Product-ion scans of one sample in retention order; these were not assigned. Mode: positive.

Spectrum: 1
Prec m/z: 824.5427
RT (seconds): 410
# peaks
| 255.233 | 0.05 |
| 256.236 | 0.03 |
| 257.241 | 0.01 |
| 595.334 | 0.02 |
| 820.590 | 0.03 |
| 821.595 | 0.03 |
| 824.544 | 1.00 |

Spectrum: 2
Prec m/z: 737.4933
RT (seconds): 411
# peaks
| 735.488 | 1.00 |
| 737.494 | 0.10 |

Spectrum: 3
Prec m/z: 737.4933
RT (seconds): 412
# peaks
| 735.487 | 1.00 |
| 737.492 | 0.11 |

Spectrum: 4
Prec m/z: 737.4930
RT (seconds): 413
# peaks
| 735.488 | 1.00 |
| 737.493 | 0.11 |

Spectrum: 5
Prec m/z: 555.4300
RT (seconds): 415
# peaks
| 89.060 | 0.03 |
| 133.086 | 0.03 |
| 255.232 | 1.00 |
| 256.237 | 0.17 |
| 537.400 | 0.14 |
| 538.403 | 0.06 |
| 555.429 | 0.06 |

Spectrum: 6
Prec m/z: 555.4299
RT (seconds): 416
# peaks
| 89.060 | 0.03 |
| 133.086 | 0.04 |
| 255.232 | 1.00 |
| 256.235 | 0.16 |
| 537.400 | 0.14 |
| 538.402 | 0.05 |
| 555.431 | 0.08 |

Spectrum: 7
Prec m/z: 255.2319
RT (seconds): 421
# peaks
| 81.072 | 0.05 |
| 88.076 | 0.05 |
| 95.085 | 0.04 |
| 102.096 | 0.04 |
| 109.099 | 0.05 |
| 125.098 | 0.05 |
| 128.060 | 0.06 |
| 200.807 | 0.03 |
| 214.199 | 0.04 |
| 226.210 | 0.05 |
| 237.217 | 0.07 |
| 255.231 | 1.00 |

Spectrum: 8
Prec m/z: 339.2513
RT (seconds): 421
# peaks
| 76.038 | 0.07 |
| 85.105 | 0.07 |
| 97.101 | 0.08 |
| 125.135 | 0.10 |
| 131.082 | 0.06 |
| 138.140 | 0.06 |
| 235.244 | 0.12 |
| 268.299 | 0.12 |
| 310.318 | 0.08 |
| 336.259 | 0.06 |
| 337.250 | 0.17 |
| 337.310 | 0.10 |
| 337.728 | 0.08 |
| 339.249 | 1.00 |

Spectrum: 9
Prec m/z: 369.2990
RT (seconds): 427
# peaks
| 81.072 | 0.04 |
| 85.066 | 0.04 |
| 86.100 | 0.05 |
| 87.045 | 0.04 |
| 95.087 | 0.07 |
| 106.050 | 0.04 |
| 124.086 | 0.05 |
| 131.085 | 0.04 |
| 132.098 | 0.03 |
| 147.113 | 0.04 |
| 149.058 | 0.06 |
| 151.149 | 0.04 |
| 215.175 | 0.03 |
| 217.178 | 0.03 |
| 227.090 | 0.04 |
| 227.146 | 0.03 |
| 229.151 | 0.04 |
| 267.276 | 0.06 |
| 298.193 | 0.03 |
| 363.230 | 0.04 |
| 367.273 | 0.04 |
| 367.348 | 0.02 |
| 369.299 | 1.00 |

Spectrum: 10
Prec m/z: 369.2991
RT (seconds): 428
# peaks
| 86.095 | 0.12 |
| 88.040 | 0.03 |
| 165.168 | 0.04 |
| 184.889 | 0.02 |
| 217.167 | 0.03 |
| 227.209 | 0.02 |
| 234.065 | 0.02 |
| 284.796 | 0.03 |
| 300.071 | 0.03 |
| 311.154 | 0.02 |
| 323.318 | 0.04 |
| 334.310 | 0.04 |
| 351.330 | 0.03 |
| 352.357 | 0.02 |
| 367.352 | 0.02 |
| 369.298 | 1.00 |

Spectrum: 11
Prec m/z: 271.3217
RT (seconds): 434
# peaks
| 139.932 | 0.27 |
| 164.151 | 0.20 |
| 189.069 | 0.28 |
| 201.164 | 0.17 |
| 233.077 | 0.22 |
| 271.319 | 1.00 |

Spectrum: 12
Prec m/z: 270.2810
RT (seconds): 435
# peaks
| 115.971 | 0.16 |
| 131.082 | 0.15 |
| 160.082 | 0.19 |
| 195.086 | 0.15 |
| 203.085 | 0.14 |
| 213.147 | 0.10 |
| 228.233 | 0.32 |
| 270.280 | 1.00 |

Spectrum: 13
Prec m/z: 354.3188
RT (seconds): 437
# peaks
| 80.020 | 0.08 |
| 86.099 | 0.11 |
| 89.069 | 0.11 |
| 93.036 | 0.10 |
| 96.021 | 0.12 |
| 99.080 | 0.08 |
| 109.102 | 0.13 |
| 111.065 | 0.10 |
| 111.968 | 0.08 |
| 124.084 | 0.12 |
| 131.094 | 0.16 |
| 141.104 | 0.10 |
| 147.088 | 0.19 |
| 210.176 | 0.13 |
| 217.275 | 0.11 |
| 230.139 | 0.10 |
| 291.262 | 0.09 |
| 293.266 | 0.08 |
| 309.279 | 0.11 |
| 313.300 | 0.14 |
| 314.292 | 0.08 |
| 331.303 | 1.00 |
| 332.295 | 0.08 |
| 338.306 | 0.11 |
| 338.354 | 0.07 |
| 339.340 | 0.09 |
| 349.311 | 0.32 |
| 354.322 | 0.64 |

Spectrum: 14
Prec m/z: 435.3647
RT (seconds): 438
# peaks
| 85.100 | 0.29 |
| 98.983 | 0.59 |
| 99.075 | 0.28 |
| 99.117 | 0.31 |
| 108.086 | 0.25 |
| 109.103 | 0.40 |
| 123.080 | 0.25 |
| 125.132 | 0.17 |
| 133.088 | 0.46 |
| 137.136 | 0.34 |
| 141.129 | 0.30 |
| 177.124 | 0.39 |
| 196.092 | 0.19 |
| 221.147 | 0.24 |
| 228.957 | 0.22 |
| 235.233 | 0.25 |
| 276.278 | 0.28 |
| 296.259 | 0.47 |
| 317.245 | 0.22 |
| 333.203 | 0.19 |
| 335.349 | 0.23 |
| 344.708 | 0.32 |
| 375.259 | 0.27 |
| 377.220 | 0.37 |
| 377.264 | 0.96 |
| 415.309 | 0.22 |
| 433.298 | 1.00 |
| 435.365 | 0.57 |

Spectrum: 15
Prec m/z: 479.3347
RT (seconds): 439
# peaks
| 85.105 | 0.09 |
| 86.036 | 0.09 |
| 89.059 | 0.12 |
| 120.066 | 0.14 |
| 133.088 | 0.23 |
| 165.090 | 0.12 |
| 166.034 | 0.07 |
| 166.086 | 0.27 |
| 169.160 | 0.08 |
| 177.115 | 0.11 |
| 198.236 | 0.08 |
| 199.136 | 0.15 |
| 204.014 | 0.08 |
| 218.182 | 0.07 |
| 227.191 | 0.10 |
| 239.146 | 0.15 |
| 283.265 | 0.21 |
| 284.264 | 0.07 |
| 329.304 | 0.07 |
| 346.917 | 0.10 |
| 354.969 | 0.07 |
| 361.664 | 0.08 |
| 362.243 | 0.12 |
| 416.818 | 0.06 |
| 418.270 | 0.09 |
| 427.222 | 0.07 |
| 476.835 | 0.07 |
| 479.332 | 1.00 |

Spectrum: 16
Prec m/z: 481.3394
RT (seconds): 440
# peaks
| 85.064 | 0.03 |
| 87.047 | 0.09 |
| 89.061 | 0.08 |
| 99.120 | 0.05 |
| 104.078 | 0.04 |
| 133.086 | 0.24 |
| 134.084 | 0.03 |
| 145.067 | 0.03 |
| 166.086 | 0.08 |
| 177.092 | 0.03 |
| 177.120 | 0.11 |
| 221.229 | 0.03 |
| 229.165 | 0.04 |
| 239.233 | 0.03 |
| 241.106 | 0.03 |
| 263.037 | 0.04 |
| 283.264 | 1.00 |
| 284.224 | 0.03 |
| 284.268 | 0.10 |
| 285.271 | 0.06 |
| 291.216 | 0.04 |
| 310.029 | 0.03 |
| 351.210 | 0.04 |
| 371.321 | 0.03 |
| 381.659 | 0.03 |
| 406.381 | 0.03 |
| 470.830 | 0.04 |
| 479.337 | 0.31 |

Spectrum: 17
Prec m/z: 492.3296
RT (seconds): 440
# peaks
| 85.105 | 0.04 |
| 88.980 | 0.03 |
| 89.041 | 0.03 |
| 89.060 | 0.14 |
| 103.040 | 0.03 |
| 109.102 | 0.05 |
| 123.119 | 0.04 |
| 133.088 | 0.05 |
| 149.091 | 0.03 |
| 155.102 | 0.04 |
| 171.138 | 0.10 |
| 172.141 | 0.04 |
| 199.090 | 0.03 |
| 208.134 | 0.03 |
| 251.209 | 0.03 |
| 260.169 | 0.03 |
| 265.166 | 0.03 |
| 282.086 | 0.03 |
| 283.263 | 1.00 |
| 284.255 | 0.07 |
| 285.265 | 0.03 |
| 343.238 | 0.03 |
| 367.236 | 0.03 |
| 377.226 | 0.03 |
| 408.769 | 0.03 |
| 415.359 | 0.03 |
| 479.393 | 0.03 |
| 490.385 | 0.06 |

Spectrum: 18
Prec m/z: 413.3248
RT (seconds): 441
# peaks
| 81.072 | 0.05 |
| 85.027 | 0.05 |
| 95.074 | 0.08 |
| 95.088 | 0.10 |
| 119.086 | 0.07 |
| 120.086 | 0.06 |
| 129.888 | 0.05 |
| 133.080 | 0.05 |
| 138.133 | 0.05 |
| 147.117 | 0.07 |
| 153.125 | 0.05 |
| 165.091 | 0.05 |
| 179.180 | 0.05 |
| 180.149 | 0.05 |
| 191.181 | 0.10 |
| 217.200 | 0.06 |
| 220.182 | 0.05 |
| 231.211 | 0.05 |
| 262.239 | 0.06 |
| 307.254 | 0.05 |
| 329.284 | 0.05 |
| 341.319 | 0.05 |
| 358.273 | 0.05 |
| 369.280 | 0.07 |
| 393.362 | 0.08 |
| 411.207 | 0.05 |
| 411.357 | 0.11 |
| 413.321 | 1.00 |

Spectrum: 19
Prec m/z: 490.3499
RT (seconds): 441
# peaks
| 83.088 | 0.06 |
| 87.047 | 0.03 |
| 89.060 | 0.11 |
| 121.093 | 0.04 |
| 124.083 | 0.03 |
| 133.085 | 0.06 |
| 143.062 | 0.03 |
| 147.071 | 0.03 |
| 166.098 | 0.03 |
| 171.138 | 0.06 |
| 173.038 | 0.03 |
| 173.082 | 0.03 |
| 175.091 | 0.04 |
| 177.110 | 0.03 |
| 178.090 | 0.07 |
| 188.102 | 0.03 |
| 210.117 | 0.05 |
| 239.234 | 0.07 |
| 255.235 | 0.06 |
| 283.265 | 1.00 |
| 284.266 | 0.17 |
| 285.267 | 0.04 |
| 286.269 | 0.05 |
| 338.101 | 0.03 |
| 376.185 | 0.03 |
| 473.378 | 0.03 |
| 488.303 | 0.09 |
| 488.788 | 0.07 |

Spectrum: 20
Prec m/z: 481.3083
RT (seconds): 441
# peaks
| 87.045 | 0.02 |
| 89.061 | 0.10 |
| 95.086 | 0.02 |
| 97.107 | 0.01 |
| 124.081 | 0.01 |
| 133.086 | 0.09 |
| 134.096 | 0.02 |
| 177.113 | 0.05 |
| 219.219 | 0.01 |
| 221.143 | 0.01 |
| 239.234 | 0.03 |
| 283.223 | 0.03 |
| 283.263 | 0.62 |
| 284.267 | 0.17 |
| 300.015 | 0.01 |
| 470.323 | 0.01 |
| 479.108 | 0.01 |
| 479.335 | 0.05 |
| 481.308 | 1.00 |

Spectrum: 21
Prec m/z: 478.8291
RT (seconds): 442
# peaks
| 80.056 | 0.03 |
| 81.071 | 0.05 |
| 89.059 | 0.16 |
| 90.067 | 0.03 |
| 99.112 | 0.03 |
| 113.059 | 0.03 |
| 113.132 | 0.03 |
| 117.092 | 0.03 |
| 119.093 | 0.04 |
| 133.086 | 0.14 |
| 134.097 | 0.03 |
| 142.060 | 0.03 |
| 155.102 | 0.04 |
| 156.184 | 0.03 |
| 177.110 | 0.11 |
| 199.126 | 0.04 |
| 203.182 | 0.03 |
| 221.231 | 0.03 |
| 239.235 | 0.05 |
| 255.209 | 0.03 |
| 283.219 | 0.04 |
| 283.264 | 1.00 |
| 284.266 | 0.28 |
| 285.268 | 0.07 |
| 320.187 | 0.04 |
| 327.200 | 0.03 |
| 377.223 | 0.05 |
| 470.314 | 0.09 |

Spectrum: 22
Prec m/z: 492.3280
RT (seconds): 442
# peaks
| 83.091 | 0.03 |
| 89.059 | 0.09 |
| 99.119 | 0.05 |
| 133.085 | 0.04 |
| 144.074 | 0.03 |
| 144.111 | 0.03 |
| 153.091 | 0.03 |
| 166.093 | 0.05 |
| 171.140 | 0.03 |
| 177.111 | 0.06 |
| 197.154 | 0.04 |
| 239.239 | 0.07 |
| 256.226 | 0.03 |
| 267.087 | 0.04 |
| 283.263 | 1.00 |
| 284.269 | 0.19 |
| 285.274 | 0.04 |
| 294.230 | 0.04 |
| 307.215 | 0.04 |
| 333.184 | 0.04 |
| 334.742 | 0.03 |
| 373.717 | 0.03 |
| 373.762 | 0.04 |
| 399.276 | 0.04 |
| 415.337 | 0.03 |
| 421.267 | 0.03 |
| 473.371 | 0.03 |
| 489.310 | 0.04 |

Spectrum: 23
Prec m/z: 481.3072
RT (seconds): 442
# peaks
| 85.102 | 0.01 |
| 87.043 | 0.01 |
| 89.060 | 0.04 |
| 95.088 | 0.01 |
| 109.102 | 0.01 |
| 120.080 | 0.02 |
| 133.087 | 0.09 |
| 146.098 | 0.01 |
| 155.099 | 0.01 |
| 166.088 | 0.02 |
| 177.113 | 0.05 |
| 210.118 | 0.01 |
| 221.143 | 0.02 |
| 239.239 | 0.04 |
| 254.143 | 0.01 |
| 265.164 | 0.01 |
| 283.265 | 0.47 |
| 284.269 | 0.12 |
| 470.312 | 0.01 |
| 470.819 | 0.01 |
| 471.282 | 0.01 |
| 479.331 | 0.02 |
| 481.309 | 1.00 |

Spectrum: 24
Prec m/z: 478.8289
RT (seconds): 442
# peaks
| 81.069 | 0.03 |
| 89.061 | 0.12 |
| 131.071 | 0.04 |
| 133.085 | 0.12 |
| 134.093 | 0.04 |
| 166.088 | 0.08 |
| 177.110 | 0.10 |
| 188.107 | 0.09 |
| 199.094 | 0.03 |
| 199.123 | 0.05 |
| 203.129 | 0.04 |
| 221.136 | 0.04 |
| 223.066 | 0.03 |
| 237.223 | 0.04 |
| 239.240 | 0.05 |
| 240.237 | 0.04 |
| 254.146 | 0.05 |
| 255.135 | 0.06 |
| 265.170 | 0.05 |
| 283.264 | 1.00 |
| 284.264 | 0.15 |
| 285.280 | 0.04 |
| 329.237 | 0.03 |
| 333.187 | 0.04 |
| 351.200 | 0.03 |
| 470.321 | 0.10 |
| 470.806 | 0.04 |
| 477.319 | 0.03 |

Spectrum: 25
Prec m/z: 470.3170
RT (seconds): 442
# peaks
| 80.948 | 0.04 |
| 85.069 | 0.04 |
| 88.047 | 0.04 |
| 89.061 | 0.10 |
| 96.089 | 0.04 |
| 101.094 | 0.05 |
| 109.104 | 0.06 |
| 119.085 | 0.04 |
| 133.089 | 0.12 |
| 144.080 | 0.03 |
| 155.103 | 0.04 |
| 155.181 | 0.04 |
| 166.095 | 0.05 |
| 183.118 | 0.04 |
| 204.064 | 0.04 |
| 210.117 | 0.06 |
| 221.143 | 0.04 |
| 235.201 | 0.04 |
| 239.236 | 0.14 |
| 262.138 | 0.03 |
| 283.264 | 1.00 |
| 284.265 | 0.16 |
| 333.193 | 0.09 |
| 351.210 | 0.04 |
| 467.240 | 0.04 |
| 467.388 | 0.05 |
| 468.442 | 0.04 |
| 470.315 | 0.11 |

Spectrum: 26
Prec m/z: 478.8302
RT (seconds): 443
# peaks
| 85.063 | 0.03 |
| 87.043 | 0.03 |
| 89.061 | 0.04 |
| 124.081 | 0.02 |
| 133.084 | 0.03 |
| 144.079 | 0.06 |
| 166.089 | 0.03 |
| 167.134 | 0.02 |
| 169.093 | 0.02 |
| 171.143 | 0.02 |
| 217.180 | 0.03 |
| 221.139 | 0.05 |
| 239.240 | 0.07 |
| 283.172 | 0.02 |
| 283.264 | 1.00 |
| 284.261 | 0.08 |
| 307.177 | 0.02 |
| 307.218 | 0.02 |
| 367.303 | 0.02 |
| 397.248 | 0.03 |
| 461.361 | 0.03 |
| 478.829 | 0.04 |

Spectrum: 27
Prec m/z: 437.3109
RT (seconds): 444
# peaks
| 80.059 | 0.06 |
| 87.046 | 0.05 |
| 89.060 | 0.26 |
| 98.971 | 0.07 |
| 105.044 | 0.06 |
| 133.091 | 0.18 |
| 134.090 | 0.05 |
| 170.107 | 0.06 |
| 173.023 | 0.05 |
| 174.074 | 0.06 |
| 177.114 | 0.20 |
| 178.075 | 0.06 |
| 195.178 | 0.06 |
| 196.082 | 0.06 |
| 221.138 | 0.06 |
| 226.233 | 0.07 |
| 227.195 | 0.06 |
| 239.214 | 0.05 |
| 239.239 | 0.08 |
| 283.195 | 0.05 |
| 283.263 | 1.00 |
| 284.245 | 0.09 |
| 284.274 | 0.26 |
| 296.262 | 0.06 |
| 353.215 | 0.05 |
| 376.204 | 0.06 |
| 377.202 | 0.05 |
| 433.898 | 0.08 |

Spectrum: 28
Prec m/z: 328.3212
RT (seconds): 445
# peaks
| 95.087 | 0.04 |
| 109.100 | 0.04 |
| 133.086 | 0.05 |
| 165.163 | 0.03 |
| 239.227 | 0.04 |
| 267.254 | 0.04 |
| 282.287 | 0.03 |
| 283.902 | 0.04 |
| 310.281 | 0.04 |
| 310.313 | 0.17 |
| 311.298 | 0.29 |
| 312.306 | 0.03 |
| 313.304 | 0.03 |
| 326.250 | 0.03 |
| 326.375 | 0.06 |
| 328.319 | 1.00 |

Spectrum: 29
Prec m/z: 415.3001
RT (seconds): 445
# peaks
| 81.067 | 0.05 |
| 87.046 | 0.19 |
| 89.058 | 0.25 |
| 95.088 | 0.08 |
| 104.049 | 0.08 |
| 133.085 | 0.27 |
| 135.081 | 0.11 |
| 140.150 | 0.08 |
| 146.092 | 0.06 |
| 150.059 | 0.16 |
| 175.066 | 0.08 |
| 175.089 | 0.06 |
| 177.102 | 0.06 |
| 219.106 | 0.08 |
| 239.240 | 0.09 |
| 241.142 | 0.05 |
| 283.265 | 1.00 |
| 284.260 | 0.18 |
| 296.182 | 0.12 |
| 304.211 | 0.08 |
| 309.192 | 0.06 |
| 329.865 | 0.09 |
| 397.352 | 0.08 |
| 399.170 | 0.07 |
| 412.755 | 0.08 |
| 413.289 | 0.13 |
| 413.332 | 0.17 |

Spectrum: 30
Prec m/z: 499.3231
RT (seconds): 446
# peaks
| 95.082 | 0.03 |
| 109.102 | 0.06 |
| 116.072 | 0.03 |
| 123.116 | 0.03 |
| 151.149 | 0.03 |
| 171.016 | 0.03 |
| 199.126 | 0.03 |
| 210.125 | 0.04 |
| 213.160 | 0.02 |
| 227.210 | 0.04 |
| 239.238 | 0.03 |
| 257.244 | 0.03 |
| 271.063 | 0.03 |
| 283.267 | 0.12 |
| 309.281 | 0.02 |
| 327.201 | 0.03 |
| 329.222 | 0.03 |
| 366.296 | 0.03 |
| 373.333 | 0.02 |
| 439.169 | 0.03 |
| 453.295 | 0.04 |
| 463.395 | 0.02 |
| 490.847 | 0.04 |
| 495.851 | 0.03 |
| 496.820 | 0.04 |
| 497.328 | 0.05 |
| 497.409 | 0.03 |
| 499.327 | 1.00 |

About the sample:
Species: Homo sapiens
MS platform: maXis
Study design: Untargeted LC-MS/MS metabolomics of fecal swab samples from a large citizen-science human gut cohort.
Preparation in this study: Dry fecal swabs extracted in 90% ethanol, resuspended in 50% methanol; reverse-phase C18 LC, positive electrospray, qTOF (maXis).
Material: feces
Clinical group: unhealthy (not otherwise specified)
Extract: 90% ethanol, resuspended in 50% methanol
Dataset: AmericanGut3K dataset
Keywords: Fecal
Accession: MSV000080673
